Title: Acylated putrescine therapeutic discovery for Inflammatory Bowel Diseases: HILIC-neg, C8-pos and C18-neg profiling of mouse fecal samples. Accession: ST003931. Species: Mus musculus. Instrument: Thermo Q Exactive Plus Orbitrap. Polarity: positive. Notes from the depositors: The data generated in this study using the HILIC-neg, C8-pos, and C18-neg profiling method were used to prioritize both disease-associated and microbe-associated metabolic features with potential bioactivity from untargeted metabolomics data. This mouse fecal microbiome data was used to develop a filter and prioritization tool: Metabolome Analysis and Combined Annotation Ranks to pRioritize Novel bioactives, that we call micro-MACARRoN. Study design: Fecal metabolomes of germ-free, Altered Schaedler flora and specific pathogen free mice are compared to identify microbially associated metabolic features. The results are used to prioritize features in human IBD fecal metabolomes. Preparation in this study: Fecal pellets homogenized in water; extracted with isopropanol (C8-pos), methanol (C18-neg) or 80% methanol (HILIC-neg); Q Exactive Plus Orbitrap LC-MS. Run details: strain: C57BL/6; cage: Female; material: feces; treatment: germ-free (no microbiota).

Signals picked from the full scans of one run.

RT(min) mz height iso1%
5.45 504.306 1.1e6 -
5.45 526.288 3.7e5 33
5.45 386.238 2.7e5 21
5.46 505.310 2.8e5 -
5.46 300.289 2.3e5 -
5.47 385.235 9.7e5 -
5.47 566.348 1.0e6 33
5.47 273.257 2.7e5 -
5.49 558.051 4.8e5 89
5.49 449.154 4.8e5 24
5.49 607.458 2.4e5 63
5.49 458.399 5.8e5 33
5.49 394.331 2.9e5 30
5.49 552.709 3.1e5 -
5.50 518.368 2.9e5 30
5.51 552.375 2.7e5 -
5.51 523.377 3.5e5 -
5.51 537.718 3.3e5 79
5.51 754.035 3.2e5 -
5.51 296.219 3.1e5 -
5.53 250.178 1.1e6 15
5.53 417.368 9.4e5 23
5.53 793.627 7.5e5 52
5.53 424.282 7.0e5 25
5.53 771.645 6.1e5 52
5.53 523.042 4.1e5 21
5.53 731.520 3.9e5 110
5.53 775.546 3.1e5 79
5.53 710.009 5.0e5 51
5.53 479.016 2.6e5 -
5.53 438.298 2.3e5 -
5.53 221.175 2.3e5 -
5.53 753.533 4.8e5 38
5.53 383.256 3.8e5 -
5.53 508.367 3.8e5 88
5.53 406.292 3.1e5 -
5.53 493.692 2.8e5 86
5.54 711.574 6.9e5 40
5.54 687.996 3.9e5 -
5.54 572.726 3.8e5 -
5.54 407.294 2.8e5 -
5.54 573.394 2.6e5 -
5.54 697.559 6.2e5 -
5.54 253.252 4.3e5 -
5.54 348.290 3.8e5 29
5.54 356.279 2.3e5 -
5.55 402.338 5.9e5 25
5.55 249.185 2.8e5 20
5.55 709.507 6.2e5 -
5.55 573.061 3.7e5 -
5.56 580.364 1.0e6 34
5.56 698.562 2.9e5 -
5.56 479.351 2.3e5 -
5.56 687.494 5.0e5 37
5.56 562.410 2.5e5 -
5.57 587.401 2.6e5 116
5.58 547.735 2.6e5 -
5.58 665.983 2.7e5 53
5.58 418.308 2.3e5 -
5.58 761.482 9.8e5 49
5.59 393.278 8.4e5 22
5.59 456.441 3.4e5 34
5.59 572.369 2.2e5 36
5.59 665.481 3.4e5 -
5.59 325.211 2.3e5 -
5.60 412.378 5.3e5 31
5.60 378.267 2.4e5 -
5.60 421.253 3.2e5 -
5.61 380.266 2.4e5 -
5.62 551.435 1.1e6 39
5.62 257.267 6.2e5 8
5.62 278.245 6.0e5 -
5.62 327.221 3.5e5 20
5.62 355.215 3.4e5 19
5.62 374.211 3.0e5 31
5.62 341.200 5.5e5 -
5.62 373.311 2.8e5 -
5.62 379.262 1.0e6 -
5.62 557.047 3.1e5 108
5.62 371.316 2.9e5 -
5.62 375.311 2.3e5 -
5.63 295.194 5.8e5 21
5.63 404.316 3.3e5 32
5.63 573.417 2.5e5 -
5.63 324.290 1.2e6 26
5.63 329.245 1.0e6 24
5.63 363.182 7.5e5 20
5.63 351.227 5.6e5 23
5.63 301.211 3.7e5 -
5.63 431.169 3.3e5 -
5.63 641.404 3.0e5 -
5.64 328.321 3.1e5 22
5.65 377.268 1.0e6 -
5.65 315.289 6.0e5 22
5.65 571.741 2.6e5 25
5.66 243.195 7.9e5 16
5.66 256.227 7.4e5 17
5.66 368.316 3.5e5 28
5.66 227.164 2.5e5 26
5.66 557.400 3.1e5 -
5.66 258.206 3.0e5 -
5.67 266.173 1.3e6 18
5.67 417.369 1.0e6 25
5.67 317.305 6.4e5 21
5.67 221.175 5.4e5 14
5.67 294.167 2.3e5 -
5.67 793.627 7.9e5 50
5.67 362.303 7.6e5 24
5.67 424.282 5.6e5 25
5.67 259.190 3.8e5 18
5.67 572.056 2.9e5 -
5.67 598.430 2.9e5 31
5.67 222.183 2.5e5 -
5.67 459.416 2.2e5 -
5.68 669.614 8.7e5 46
5.68 566.349 4.0e5 -
5.68 326.305 3.7e5 20
5.68 220.167 3.1e5 -
5.68 339.287 1.2e6 19
5.68 498.380 7.4e5 15
5.68 348.290 6.6e5 -
5.68 577.398 4.6e5 98
5.68 691.596 4.4e5 39
5.68 449.154 3.9e5 -
5.68 572.075 2.4e5 54
5.69 611.108 2.4e5 -
5.69 571.721 2.2e5 40
5.69 557.065 3.7e5 25
5.70 592.073 4.2e5 87
5.70 804.567 2.3e5 109
5.70 322.251 2.2e5 -
5.70 334.310 4.6e5 -
5.70 315.337 3.3e5 23
5.70 760.541 3.2e5 -
5.70 442.400 3.0e5 -
5.70 636.554 4.3e5 48
5.70 782.554 3.0e5 61
5.71 542.390 5.2e5 75
5.71 636.478 3.1e5 81
5.71 343.332 2.4e5 -
5.72 527.714 4.6e5 94
5.72 490.374 3.2e5 30
5.72 783.056 3.2e5 -
5.72 596.432 2.7e5 89
5.72 739.030 3.7e5 19
5.72 288.922 3.0e5 -
5.73 296.219 3.1e5 -
5.74 513.039 3.0e5 95
5.74 761.043 2.8e5 27
5.74 498.698 2.8e5 -
5.74 664.585 7.9e5 50
5.74 738.528 4.3e5 -
5.74 715.500 8.1e5 -
5.75 606.748 2.9e5 31
5.75 498.363 3.3e5 -
5.75 581.757 2.8e5 92
5.76 425.304 1.2e6 24
5.76 282.204 3.3e5 23
5.76 567.416 2.7e5 -
5.76 424.308 2.6e5 -
5.76 591.459 2.5e5 39
5.76 538.386 5.8e5 35
5.76 716.510 4.3e5 72
5.77 737.482 3.6e5 43
5.77 552.740 3.0e5 -
5.77 457.185 2.8e5 -
5.77 569.478 4.5e5 46
5.78 492.324 3.6e5 -
5.78 717.614 2.2e5 -
5.78 694.503 3.6e5 66
5.78 395.214 2.6e5 -
5.78 475.297 2.3e5 33
5.78 389.197 6.3e5 -
5.78 367.216 3.5e5 -
5.78 305.245 3.1e5 -
5.79 460.415 5.6e5 34
5.79 625.449 4.5e5 48
5.79 603.466 8.1e5 49
5.79 321.210 6.1e5 23
5.79 611.755 2.5e5 -
5.79 381.231 2.5e5 -
5.80 421.309 1.3e6 24
5.80 508.376 1.1e6 29
5.80 488.311 6.5e5 23
5.80 368.201 5.5e5 -
5.80 566.395 2.9e5 -
5.80 685.535 2.3e5 -
5.80 711.574 8.3e5 42
5.80 719.560 5.4e5 62
5.80 679.517 4.7e5 50
5.80 499.287 4.2e5 -
5.80 420.313 3.6e5 -
5.80 773.589 3.1e5 39
5.80 552.406 2.5e5 -
5.80 776.066 2.4e5 -
5.80 597.414 2.3e5 -
5.80 879.596 2.3e5 -
5.81 513.302 9.1e5 -
5.81 512.306 3.0e5 -
5.81 576.727 2.7e5 -
